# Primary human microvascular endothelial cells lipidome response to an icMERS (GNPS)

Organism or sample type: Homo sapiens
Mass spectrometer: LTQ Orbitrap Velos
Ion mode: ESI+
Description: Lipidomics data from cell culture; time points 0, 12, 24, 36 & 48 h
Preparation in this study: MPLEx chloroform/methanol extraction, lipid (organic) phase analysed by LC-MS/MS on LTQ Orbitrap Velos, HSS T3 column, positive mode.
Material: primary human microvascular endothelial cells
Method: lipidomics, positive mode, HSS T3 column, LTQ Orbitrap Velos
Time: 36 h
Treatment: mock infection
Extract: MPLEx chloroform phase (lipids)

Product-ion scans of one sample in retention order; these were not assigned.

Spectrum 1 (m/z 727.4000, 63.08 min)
ABUNDANT (above 33% of base peak) | 351.4288	710.3900	352.4222	333.4131
LESS ABUNDANT (8-33%) | 342.0578	340.0490	341.1090
LOW ABUNDANCE (below 8%) | 640.6425	454.3176	237.0625

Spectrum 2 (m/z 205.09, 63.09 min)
ABUNDANT (above 33% of base peak) | 118.1363	157.1422

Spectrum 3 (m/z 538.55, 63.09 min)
ABUNDANT (above 33% of base peak) | 520.5449
LESS ABUNDANT (8-33%) | 239.2374	267.2679	464.5201	298.3118	123.1170
LOW ABUNDANCE (below 8%) | 282.2786	310.3103	281.0498	109.1016	417.0338	95.0856	299.0555	111.1165

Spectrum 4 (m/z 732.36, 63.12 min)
ABUNDANT (above 33% of base peak) | 184.0737
LESS ABUNDANT (8-33%) | 732.3538	475.3402	181.0849
LOW ABUNDANCE (below 8%) | 551.4984	453.3558	476.3432	670.2729	285.7166	418.2776	161.9233	490.8564	352.8470	488.5796

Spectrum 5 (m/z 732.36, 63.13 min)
ABUNDANT (above 33% of base peak) | 184.0527	420.2959
LESS ABUNDANT (8-33%) | 714.6705	392.2898	364.2692	713.7310	475.4478	573.6354
LOW ABUNDANCE (below 8%) | 369.4313	476.3151	591.7061	672.7372	671.6705	341.3205

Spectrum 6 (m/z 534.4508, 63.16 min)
ABUNDANT (above 33% of base peak) | 516.5423
LESS ABUNDANT (8-33%) | 517.5548	498.6577	268.2473	478.5426	352.3727	408.4972
LOW ABUNDANCE (below 8%) | 324.3930	338.3725	296.2491	197.2264	267.2011	515.5782	380.4638

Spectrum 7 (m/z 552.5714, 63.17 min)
ABUNDANT (above 33% of base peak) | 535.5172	534.5646
LESS ABUNDANT (8-33%) | 517.5454	496.3629
LOW ABUNDANCE (below 8%) | 367.4027	297.3107	494.5657	353.3718	325.3189	452.5093	395.4409	409.4834	352.3278	451.3393

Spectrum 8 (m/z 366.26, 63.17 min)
ABUNDANT (above 33% of base peak) | 197.0600	236.8380	171.8695	193.0049	339.7705	95.0859	166.0518	207.0690	101.1295

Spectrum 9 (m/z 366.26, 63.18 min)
ABUNDANT (above 33% of base peak) | 348.2984	349.3654
LESS ABUNDANT (8-33%) | 268.2861	95.0755	125.1459	330.3695	138.1768	277.3098	311.2038	306.3147	198.2463	310.3457	140.1348	278.3363

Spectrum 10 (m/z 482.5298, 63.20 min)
ABUNDANT (above 33% of base peak) | 465.5585	296.3687	268.3320
LESS ABUNDANT (8-33%) | 254.3027	170.1906	324.3907
LOW ABUNDANCE (below 8%) | 338.4209	426.4225	314.3482	283.2068

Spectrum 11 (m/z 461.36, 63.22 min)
ABUNDANT (above 33% of base peak) | 289.1401	303.1058	141.1091	155.1518	307.1659	99.0830	321.2091
LESS ABUNDANT (8-33%) | 443.4861	149.0240	83.0986
LOW ABUNDANCE (below 8%) | 167.0374	444.3015	363.4503	287.9221

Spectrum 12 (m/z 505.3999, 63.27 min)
ABUNDANT (above 33% of base peak) | 487.5192
LESS ABUNDANT (8-33%) | 488.5539	137.1099	486.5465	223.1003	123.1611	193.1461
LOW ABUNDANCE (below 8%) | 469.3543	109.1110	449.4693	459.5546	205.1618	224.1671	239.2794

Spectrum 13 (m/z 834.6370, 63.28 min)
ABUNDANT (above 33% of base peak) | 389.3058
LESS ABUNDANT (8-33%) | 446.3397	184.0737	348.3630
LOW ABUNDANCE (below 8%) | 121.1013	95.0854	93.0698	391.3215	119.0857	107.0855	135.1170	91.0541	443.3532	133.1014

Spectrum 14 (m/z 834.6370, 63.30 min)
ABUNDANT (above 33% of base peak) | 446.3528
LESS ABUNDANT (8-33%) | 389.3167	816.7085
LOW ABUNDANCE (below 8%) | 693.6796	444.4330	472.3877	447.0756	392.2777

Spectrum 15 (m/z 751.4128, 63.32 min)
ABUNDANT (above 33% of base peak) | 734.3475
LESS ABUNDANT (8-33%) | 339.9888	371.1306	377.4351	372.1096	390.2867
LOW ABUNDANCE (below 8%) | 391.4078	636.2439	695.6693	373.0467	552.1340	732.9056	566.3011	664.2417

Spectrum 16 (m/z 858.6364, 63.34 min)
ABUNDANT (above 33% of base peak) | 385.2742
LESS ABUNDANT (8-33%) | 474.3709	376.3941	184.0736
LOW ABUNDANCE (below 8%) | 91.0540	93.0697	119.0855	131.0857	105.0698	133.1012	145.1014	107.0854	95.0853	117.0699

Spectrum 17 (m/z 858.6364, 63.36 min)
ABUNDANT (above 33% of base peak) | 474.3694
LESS ABUNDANT (8-33%) | 385.2628	840.6584
LOW ABUNDANCE (below 8%) | 717.7348	475.0283

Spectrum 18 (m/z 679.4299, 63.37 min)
ABUNDANT (above 33% of base peak) | 623.3986	567.3549
LESS ABUNDANT (8-33%) | 661.7438
LOW ABUNDANCE (below 8%) | 511.3068	660.7379	662.7231

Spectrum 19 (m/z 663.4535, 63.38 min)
ABUNDANT (above 33% of base peak) | 495.2663	551.3293
LESS ABUNDANT (8-33%) | 607.3920	439.2034
LOW ABUNDANCE (below 8%) | 663.4554

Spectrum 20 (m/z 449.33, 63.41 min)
ABUNDANT (above 33% of base peak) | 431.4851	291.2025	141.1523
LESS ABUNDANT (8-33%) | 290.2072	289.1999	309.2814	308.3372
LOW ABUNDANCE (below 8%) | 150.0984	137.1432	109.1048	307.2516	311.3512	414.2742	151.1413

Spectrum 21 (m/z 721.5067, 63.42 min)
ABUNDANT (above 33% of base peak) | 184.0735
LESS ABUNDANT (8-33%) | 185.0771
LOW ABUNDANCE (below 8%) | 256.2353	124.9998	255.2319

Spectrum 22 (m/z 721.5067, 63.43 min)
ABUNDANT (above 33% of base peak) | 184.0647	703.7440
LESS ABUNDANT (8-33%) | 704.7997	702.8582	665.6544	686.7948	580.5626	663.7475	661.7096	606.6908	256.2004	660.7801
LOW ABUNDANCE (below 8%) | 185.1404	255.2699

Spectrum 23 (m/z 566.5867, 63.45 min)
ABUNDANT (above 33% of base peak) | 267.2685	566.5876
LESS ABUNDANT (8-33%) | 548.5773	312.3264
LOW ABUNDANCE (below 8%) | 300.3264	280.3001	294.3159	295.3007	298.3109	239.2376

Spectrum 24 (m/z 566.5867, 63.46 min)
ABUNDANT (above 33% of base peak) | 267.2816	548.6539
LESS ABUNDANT (8-33%) | 312.3694	300.3690
LOW ABUNDANCE (below 8%) | 298.2896	549.5715	295.3106	294.3688	280.3427	282.3390

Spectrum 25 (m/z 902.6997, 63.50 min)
ABUNDANT (above 33% of base peak) | 184.0425
LESS ABUNDANT (8-33%) | 842.7925	843.8307	761.7937	885.0233	592.6544
LOW ABUNDANCE (below 8%) | 886.0540	841.9022	717.8262	883.9675	309.3445	647.6033	603.6232	867.9708

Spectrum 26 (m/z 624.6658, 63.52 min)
ABUNDANT (above 33% of base peak) | 624.6655
LESS ABUNDANT (8-33%) | 606.6559	296.3317	368.3893
LOW ABUNDANCE (below 8%) | 607.6592	588.6451	369.3927	297.3350	300.3266	354.3737	336.3629	589.6484	350.3789	282.3161

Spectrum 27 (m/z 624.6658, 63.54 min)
ABUNDANT (above 33% of base peak) | 606.7236	607.6875
LESS ABUNDANT (8-33%) | 566.6342	368.4025	588.6983	296.3520
LOW ABUNDANCE (below 8%) | 605.6934	589.7012	369.3219

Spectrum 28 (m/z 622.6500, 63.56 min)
ABUNDANT (above 33% of base peak) | 604.6620
LESS ABUNDANT (8-33%) | 605.6261
LOW ABUNDANCE (below 8%) | 603.7995	300.3174	366.4319	562.6840	566.5049	354.4194	587.6208	586.5987	323.3752	576.7260	340.3035

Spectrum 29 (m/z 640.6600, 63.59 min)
ABUNDANT (above 33% of base peak) | 640.6605
LESS ABUNDANT (8-33%) | 296.3315	622.6556	552.5718	538.5562	566.5879	454.4622	524.5408
LOW ABUNDANCE (below 8%) | 440.4467	352.3943	580.6032	510.5252	468.4779	408.4568

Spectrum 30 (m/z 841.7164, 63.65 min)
ABUNDANT (above 33% of base peak) | 184.0401
LESS ABUNDANT (8-33%) | 823.8647	656.7032
LOW ABUNDANCE (below 8%) | 700.7847

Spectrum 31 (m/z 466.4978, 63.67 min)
ABUNDANT (above 33% of base peak) | 298.3192
LESS ABUNDANT (8-33%) | 448.4689	155.1489
LOW ABUNDANCE (below 8%) | 449.4546	299.3209	430.3963	239.2499

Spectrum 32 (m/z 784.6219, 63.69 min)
ABUNDANT (above 33% of base peak) | 390.3066	446.3784	766.7020	472.4006	392.3253	395.3835
LESS ABUNDANT (8-33%) | 474.4197	643.6431	364.2819	393.3621	339.3338	418.3459	421.3831
LOW ABUNDANCE (below 8%) | 311.3166

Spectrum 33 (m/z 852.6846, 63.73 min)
ABUNDANT (above 33% of base peak) | 184.0405	711.7225
LESS ABUNDANT (8-33%) | 835.5747	793.7350
LOW ABUNDANCE (below 8%) | 792.6641	834.8497	669.6625

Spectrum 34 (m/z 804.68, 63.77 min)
ABUNDANT (above 33% of base peak) | 184.0677
LESS ABUNDANT (8-33%) | 680.7585	185.0515
LOW ABUNDANCE (below 8%) | 186.0971	761.7696	663.6689

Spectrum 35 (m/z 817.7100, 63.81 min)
ABUNDANT (above 33% of base peak) | 184.0447
LESS ABUNDANT (8-33%) | 799.7519	185.0376	186.0367

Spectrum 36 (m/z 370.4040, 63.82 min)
ABUNDANT (above 33% of base peak) | 353.4375	216.2439
LESS ABUNDANT (8-33%) | 282.2710	170.1583	226.9447
LOW ABUNDANCE (below 8%) | 106.1103	258.2919	240.2254	212.2319	233.2668	299.3484	328.3511	230.2821	311.3639

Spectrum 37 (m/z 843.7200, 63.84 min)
ABUNDANT (above 33% of base peak) | 184.0632	825.6922
LESS ABUNDANT (8-33%) | 185.0311
LOW ABUNDANCE (below 8%) | 186.0043	658.6253	783.6837

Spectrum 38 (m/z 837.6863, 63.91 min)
ABUNDANT (above 33% of base peak) | 654.6171	146.9821
LESS ABUNDANT (8-33%) | 655.6201	184.0737
LOW ABUNDANCE (below 8%) | 614.6244	778.6099	392.3896	615.6285	779.6138

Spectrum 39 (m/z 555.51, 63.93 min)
ABUNDANT (above 33% of base peak) | 201.1403
LESS ABUNDANT (8-33%) | 173.1478	538.6184	537.6838
LOW ABUNDANCE (below 8%) | 520.6478	145.1120	219.2434	536.6996	202.1538	158.0777	243.1309	502.6840	499.4335	217.2599

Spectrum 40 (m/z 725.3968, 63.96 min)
ABUNDANT (above 33% of base peak) | 351.3497	708.4437
LESS ABUNDANT (8-33%) | 333.3886	707.7762	340.0200	706.8046	669.6723
LOW ABUNDANCE (below 8%) | 364.4296	362.3626	538.3952	237.2931	365.4061

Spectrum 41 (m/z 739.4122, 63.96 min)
ABUNDANT (above 33% of base peak) | 365.3244	722.1948	347.3972
LESS ABUNDANT (8-33%) | 340.0128
LOW ABUNDANCE (below 8%) | 614.7162	615.7517	365.9937	683.5142	264.2969	720.6315	370.3936

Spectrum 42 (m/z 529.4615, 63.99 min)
ABUNDANT (above 33% of base peak) | 165.0548	147.0443	259.1694
LESS ABUNDANT (8-33%) | 221.1174	203.1069
LOW ABUNDANCE (below 8%) | 175.1119

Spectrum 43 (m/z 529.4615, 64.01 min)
ABUNDANT (above 33% of base peak) | 259.1573	473.3884
LESS ABUNDANT (8-33%) | 221.1311	277.1530
LOW ABUNDANCE (below 8%) | 203.1127	165.0569	147.0779

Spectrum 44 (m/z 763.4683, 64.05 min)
ABUNDANT (above 33% of base peak) | 407.4623	389.4319
LESS ABUNDANT (8-33%) | 746.3290	322.0428	184.0870
LOW ABUNDANCE (below 8%) | 578.5859	621.6911	744.7841	622.8151	406.1444

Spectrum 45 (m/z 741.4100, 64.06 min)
ABUNDANT (above 33% of base peak) | 365.3739	723.8448	468.3915	467.4623	724.6454
LESS ABUNDANT (8-33%) | 722.8391	552.6552	342.0356	454.4429	349.3788	340.0615	453.5567	481.7711	439.3780

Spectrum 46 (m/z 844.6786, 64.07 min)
ABUNDANT (above 33% of base peak) | 184.0668
LESS ABUNDANT (8-33%) | 660.7079	185.0515
LOW ABUNDANCE (below 8%) | 827.9480	659.7065	836.2120

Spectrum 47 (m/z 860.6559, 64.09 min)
ABUNDANT (above 33% of base peak) | 387.2900
LESS ABUNDANT (8-33%) | 474.3714	376.3944	309.2793
LOW ABUNDANCE (below 8%) | 184.0738	95.0855	119.0857	93.0698	133.1014	91.0540	361.2741	121.1014	131.0858	105.0699

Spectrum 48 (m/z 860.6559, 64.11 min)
ABUNDANT (above 33% of base peak) | 474.3794
LESS ABUNDANT (8-33%) | 387.2811	842.6879	500.3878
LOW ABUNDANCE (below 8%) | 719.6775	475.0693	472.4686	309.2594	446.3425

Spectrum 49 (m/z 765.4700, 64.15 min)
ABUNDANT (above 33% of base peak) | 407.4365	409.4894	408.4637	389.4554	748.5293
LESS ABUNDANT (8-33%) | 580.6188	747.7836	324.0354	321.8889	322.9468	619.7210	746.9203	709.8033
LOW ABUNDANCE (below 8%) | 667.6973

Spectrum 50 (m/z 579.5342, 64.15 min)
ABUNDANT (above 33% of base peak) | 239.1912	267.2600
LESS ABUNDANT (8-33%) | 561.6006	137.0816	249.2092	123.0633	562.5853	151.1016	560.5714	221.1853	165.1332
LOW ABUNDANCE (below 8%) | 125.0918	323.3105	297.2959

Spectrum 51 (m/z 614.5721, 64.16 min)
ABUNDANT (above 33% of base peak) | 579.5420	551.6518	341.2829	313.2639
LESS ABUNDANT (8-33%) | 597.5682	596.9072	550.6224	558.5524
LOW ABUNDANCE (below 8%) | 264.2583	595.6723	392.4085	399.3731	371.3376	370.3797

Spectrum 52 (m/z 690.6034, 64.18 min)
ABUNDANT (above 33% of base peak) | 673.6846
LESS ABUNDANT (8-33%) | 341.3485	655.6992	389.3087	673.0248
LOW ABUNDANCE (below 8%) | 315.2892	297.2459

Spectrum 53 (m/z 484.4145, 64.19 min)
ABUNDANT (above 33% of base peak) | 484.4149
LESS ABUNDANT (8-33%) | 232.1698
LOW ABUNDANCE (below 8%) | 465.5236

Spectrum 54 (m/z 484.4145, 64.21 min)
ABUNDANT (above 33% of base peak) | 232.1559
LESS ABUNDANT (8-33%) | 465.5616	466.5024	233.1320
LOW ABUNDANCE (below 8%) | 467.4487

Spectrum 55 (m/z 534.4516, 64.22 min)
ABUNDANT (above 33% of base peak) | 516.6027	268.3212
LESS ABUNDANT (8-33%) | 499.5161	517.5234	498.4982
LOW ABUNDANCE (below 8%) | 338.3486	515.4436	476.5688	478.5480	422.5106	239.1640	179.2132	137.1734	267.1837

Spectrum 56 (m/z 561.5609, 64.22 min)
ABUNDANT (above 33% of base peak) | 137.1328	123.1170	109.1012	95.0854	97.1011	151.1484	183.1382	111.1168	165.1641
LESS ABUNDANT (8-33%) | 543.5504	179.1797	125.1326	155.1069	165.1277

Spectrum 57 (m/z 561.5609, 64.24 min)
ABUNDANT (above 33% of base peak) | 543.5966
LESS ABUNDANT (8-33%) | 477.5228	421.4397	379.3474	393.3901	407.3837	435.4113	365.3378	449.4716	463.4638	351.2820	525.5641	337.3010	491.4519

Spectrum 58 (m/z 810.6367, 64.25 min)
ABUNDANT (above 33% of base peak) | 184.0736	419.3523
LESS ABUNDANT (8-33%) | 337.2742	95.0854	294.3157	109.1012	339.2895	313.2741	392.2931	121.1013	93.0697	107.0855	135.1170	376.3940

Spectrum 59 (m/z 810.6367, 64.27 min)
ABUNDANT (above 33% of base peak) | 392.2994	419.3743	669.6583	474.3874
LESS ABUNDANT (8-33%) | 792.7054	472.3795	498.4152	390.3102	446.3542	418.3223	449.3971
LOW ABUNDANCE (below 8%) | 448.3920	337.2908	294.3203

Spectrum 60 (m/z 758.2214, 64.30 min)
ABUNDANT (above 33% of base peak) | 281.0514	299.0622	149.0451	359.0289	415.0372	341.0184	221.0848	355.0706
LESS ABUNDANT (8-33%) | 225.0434	344.9771	239.0953	429.0892	184.0737	285.0098

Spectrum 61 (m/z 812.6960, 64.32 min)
ABUNDANT (above 33% of base peak) | 184.0736
LESS ABUNDANT (8-33%) | 207.9984	420.3558	421.3590
LOW ABUNDANCE (below 8%) | 264.2685	605.5507	227.1280	419.3520	511.4001	95.0853	109.1012	607.5676	97.1010	627.5330

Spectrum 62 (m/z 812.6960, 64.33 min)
ABUNDANT (above 33% of base peak) | 794.8273	671.6853
LESS ABUNDANT (8-33%) | 511.4435	632.7242	393.3608	627.5974	392.3382	777.7984	420.4244	607.6577
LOW ABUNDANCE (below 8%) | 394.3362	421.3878	650.7073	184.0796

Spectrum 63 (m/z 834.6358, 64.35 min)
ABUNDANT (above 33% of base peak) | 474.4304
LESS ABUNDANT (8-33%) | 816.7508	361.3016
LOW ABUNDANCE (below 8%) | 448.4226	693.7079	387.4046	446.3887

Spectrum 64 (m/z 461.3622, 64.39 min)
ABUNDANT (above 33% of base peak) | 289.1089	141.1043	303.1743	155.1318	307.1640	99.0872	85.1133
LESS ABUNDANT (8-33%) | 321.1664	443.4519	148.9831	83.1131	113.1025	362.4329
LOW ABUNDANCE (below 8%) | 167.1142

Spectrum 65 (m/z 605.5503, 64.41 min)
ABUNDANT (above 33% of base peak) | 605.5538	95.0855	109.1013
LESS ABUNDANT (8-33%) | 97.1011	123.1170	135.1171	265.2532	121.1014	111.1169	149.1328	137.1327	247.2423
LOW ABUNDANCE (below 8%) | 267.2691	165.1643

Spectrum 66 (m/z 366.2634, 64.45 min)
ABUNDANT (above 33% of base peak) | 349.3376	348.3801
LESS ABUNDANT (8-33%) | 331.4057	240.1935	320.3438	351.3926	311.2729	303.2610	137.1541	123.1127	339.7527	212.1829	165.2020
LOW ABUNDANCE (below 8%) | 289.1522

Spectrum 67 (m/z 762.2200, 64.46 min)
ABUNDANT (above 33% of base peak) | 184.0638	283.0395	507.1360	505.1949	577.5873	620.6868
LESS ABUNDANT (8-33%) | 506.1425	281.1082	282.0550	431.1219	301.0676	745.0023	433.1085	284.0576

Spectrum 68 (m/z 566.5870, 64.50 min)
ABUNDANT (above 33% of base peak) | 267.2686	566.5858
LESS ABUNDANT (8-33%) | 548.5773
LOW ABUNDANCE (below 8%) | 300.3265	282.3159	239.2376	295.3000

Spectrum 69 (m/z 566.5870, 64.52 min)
ABUNDANT (above 33% of base peak) | 267.3179	548.7096
LESS ABUNDANT (8-33%) | 549.6260
LOW ABUNDANCE (below 8%) | 508.7553	282.3316	295.3372	298.3221	531.6054	547.6927

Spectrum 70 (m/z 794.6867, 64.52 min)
ABUNDANT (above 33% of base peak) | 264.2688
LESS ABUNDANT (8-33%) | 252.2692	282.2795
LOW ABUNDANCE (below 8%) | 184.0737	368.3889	616.6401	265.2727

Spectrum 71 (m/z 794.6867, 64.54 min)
ABUNDANT (above 33% of base peak) | 614.6813	264.2866
LESS ABUNDANT (8-33%) | 632.6880	616.6825
LOW ABUNDANCE (below 8%) | 751.6923	602.6961	653.6078	368.3945

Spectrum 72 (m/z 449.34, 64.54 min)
ABUNDANT (above 33% of base peak) | 291.2373	142.1882	431.4981	290.1946	309.2676	308.2758	289.2220
LESS ABUNDANT (8-33%) | 150.0186	307.1777	149.1096	151.0887	432.2912	413.4944	281.3011

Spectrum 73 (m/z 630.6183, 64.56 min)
ABUNDANT (above 33% of base peak) | 264.2689
LESS ABUNDANT (8-33%) | 282.2796	252.2693
LOW ABUNDANCE (below 8%) | 612.6091

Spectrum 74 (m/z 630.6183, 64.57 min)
ABUNDANT (above 33% of base peak) | 612.6237	264.2863
LESS ABUNDANT (8-33%) | 600.6276
LOW ABUNDANCE (below 8%) | 282.2861	366.3843	613.3182	408.4080	252.2944

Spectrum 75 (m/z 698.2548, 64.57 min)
ABUNDANT (above 33% of base peak) | 221.0848	225.0433	149.0451	239.0953	281.0514	299.0621	295.1034
LESS ABUNDANT (8-33%) | 207.0327	369.1224	355.0707	147.0659	167.0555
LOW ABUNDANCE (below 8%) | 209.0117	313.1140

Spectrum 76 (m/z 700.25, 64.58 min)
ABUNDANT (above 33% of base peak) | 221.0848	225.0434	149.0451	239.0952
LESS ABUNDANT (8-33%) | 223.0813	281.0515	222.0850	299.0622	295.1034	227.0396	283.0486	226.0433	301.0593	297.1003

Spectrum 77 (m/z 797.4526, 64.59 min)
ABUNDANT (above 33% of base peak) | 184.0736
LESS ABUNDANT (8-33%) | 264.2687	265.2722
LOW ABUNDANCE (below 8%) | 266.2758	125.0000	185.0771	252.2693	253.2718	283.2829	423.4213	282.2810

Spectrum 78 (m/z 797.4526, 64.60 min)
ABUNDANT (above 33% of base peak) | 423.4520	780.4897
LESS ABUNDANT (8-33%) | 779.8314	616.7058
LOW ABUNDANCE (below 8%) | 184.0518	778.6329	265.2524	656.6827	264.3003	615.6991	424.0651	753.6638	634.6935	738.7515

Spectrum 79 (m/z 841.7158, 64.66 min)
ABUNDANT (above 33% of base peak) | 184.0802
LESS ABUNDANT (8-33%) | 823.7853	656.7528
LOW ABUNDANCE (below 8%) | 717.7042	339.9727	700.6386	781.7946	782.7223

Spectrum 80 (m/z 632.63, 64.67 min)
ABUNDANT (above 33% of base peak) | 613.6660	265.2680	614.5695
LESS ABUNDANT (8-33%) | 601.6634
LOW ABUNDANCE (below 8%) | 266.2595	282.3125	602.6389	283.3097	632.6388	367.3951	409.4087

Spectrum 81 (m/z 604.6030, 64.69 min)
ABUNDANT (above 33% of base peak) | 586.6403	264.3189
LESS ABUNDANT (8-33%) | 574.6484
LOW ABUNDANCE (below 8%) | 282.3262	587.2567

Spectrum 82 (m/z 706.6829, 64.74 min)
ABUNDANT (above 33% of base peak) | 184.0737
LESS ABUNDANT (8-33%) | 580.3647	454.2240
LOW ABUNDANCE (below 8%) | 453.2214	264.2698	579.3564	327.0764	407.3162	125.0006	328.0844	409.3336

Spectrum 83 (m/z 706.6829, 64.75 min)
ABUNDANT (above 33% of base peak) | 580.3555	688.7271	648.6465	630.7496	184.0534	689.6268
LESS ABUNDANT (8-33%) | 601.6433	579.3632	409.3754	671.7208	407.3022
LOW ABUNDANCE (below 8%) | 670.7269	581.2986	565.6154

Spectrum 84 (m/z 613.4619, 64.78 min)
ABUNDANT (above 33% of base peak) | 264.2690	501.3374	445.2742	557.4000
LESS ABUNDANT (8-33%) | 265.2724	613.4636	500.3296	539.3892
LOW ABUNDANCE (below 8%) | 389.2119	496.5462	483.3257

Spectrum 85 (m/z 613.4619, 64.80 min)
ABUNDANT (above 33% of base peak) | 557.4049	264.2913
LESS ABUNDANT (8-33%) | 501.3763	265.2693
LOW ABUNDANCE (below 8%) | 445.3224	496.5836	594.6373	500.5701	366.4052	550.7018	595.5967	539.4051	558.1379

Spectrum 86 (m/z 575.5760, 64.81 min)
ABUNDANT (above 33% of base peak) | 109.1013	123.1170	113.0598	137.1328	95.0854	151.1484	97.1011	155.1070	111.1169	121.1014	165.1641
LESS ABUNDANT (8-33%) | 137.0964	135.1171	123.0806

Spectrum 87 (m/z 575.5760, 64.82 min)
ABUNDANT (above 33% of base peak) | 557.6241
LESS ABUNDANT (8-33%) | 323.2994	365.3517	351.3674	309.2937	407.3883	393.3870	295.2198	337.3621	491.4988	435.4075	379.3766	281.2515	267.2410

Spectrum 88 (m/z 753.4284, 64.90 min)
ABUNDANT (above 33% of base peak) | 379.4068	361.4161
LESS ABUNDANT (8-33%) | 736.4518	340.0065
LOW ABUNDANCE (below 8%) | 735.8310	735.0099

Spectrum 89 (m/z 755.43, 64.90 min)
ABUNDANT (above 33% of base peak) | 379.3558	738.3316	381.3735	380.3964
LESS ABUNDANT (8-33%) | 342.0674	340.1504	363.4060	737.0881
LOW ABUNDANCE (below 8%) | 341.1011	481.4275	182.1243	364.0491	454.4711	382.0785

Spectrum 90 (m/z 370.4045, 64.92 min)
ABUNDANT (above 33% of base peak) | 370.4038
LESS ABUNDANT (8-33%) | 282.3156	300.3262	352.3941
LOW ABUNDANCE (below 8%) | 284.3310	283.3252	324.3235	268.3007	326.3774

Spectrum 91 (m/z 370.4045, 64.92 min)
ABUNDANT (above 33% of base peak) | 282.3321	283.2862	300.2981
LESS ABUNDANT (8-33%) | 353.4019
LOW ABUNDANCE (below 8%) | 284.3479	326.3766	268.3324	309.3582
